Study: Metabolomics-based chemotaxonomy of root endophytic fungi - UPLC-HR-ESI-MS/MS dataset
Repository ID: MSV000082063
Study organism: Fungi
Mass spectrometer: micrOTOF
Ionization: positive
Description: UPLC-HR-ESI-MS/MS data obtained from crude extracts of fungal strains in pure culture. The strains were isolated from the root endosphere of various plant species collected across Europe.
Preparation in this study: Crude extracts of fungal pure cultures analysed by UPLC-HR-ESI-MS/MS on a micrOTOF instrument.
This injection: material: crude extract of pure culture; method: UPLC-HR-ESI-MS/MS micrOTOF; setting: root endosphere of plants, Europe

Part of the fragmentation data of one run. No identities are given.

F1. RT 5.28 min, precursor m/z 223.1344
mz 105.068 intens 999 / mz 147.118 intens 653 / mz 132.100 intens 547 / mz 117.065 intens 528 / mz 122.085 intens 528
mz 97.070 intens 519 / mz 95.090 intens 442 / mz 97.063 intens 413 / mz 121.903 intens 413 / mz 95.096 intens 375
mz 95.084 intens 327 / mz 97.076 intens 279 / mz 193.101 intens 269 / mz 95.102 intens 202 / mz 95.108 intens 154
mz 96.127 intens 154 / mz 97.057 intens 125 / mz 96.133 intens 115 / mz 97.082 intens 115 / mz 180.030 intens 115
mz 95.078 intens 106

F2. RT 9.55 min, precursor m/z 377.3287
mz 121.091 intens 999 / mz 157.096 intens 566 / mz 109.103 intens 505 / mz 100.071 intens 422 / mz 142.070 intens 330
mz 100.077 intens 309 / mz 100.064 intens 258 / mz 100.084 intens 134 / mz 100.096 intens 41 / mz 180.132 intens 41

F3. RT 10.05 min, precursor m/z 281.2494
mz 95.090 intens 999 / mz 95.096 intens 946 / mz 133.073 intens 894 / mz 121.028 intens 776 / mz 149.027 intens 605
mz 95.084 intens 486 / mz 133.043 intens 473 / mz 95.102 intens 434 / mz 202.840 intens 263 / mz 96.034 intens 237
mz 96.027 intens 223 / mz 95.108 intens 197 / mz 95.115 intens 118 / mz 95.016 intens 92 / mz 96.021 intens 92
mz 96.040 intens 92 / mz 95.009 intens 66

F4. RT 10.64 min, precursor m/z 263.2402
mz 102.121 intens 999 / mz 102.127 intens 972 / mz 102.114 intens 449 / mz 102.133 intens 440 / mz 102.140 intens 202
mz 107.109 intens 46 / mz 107.116 intens 37
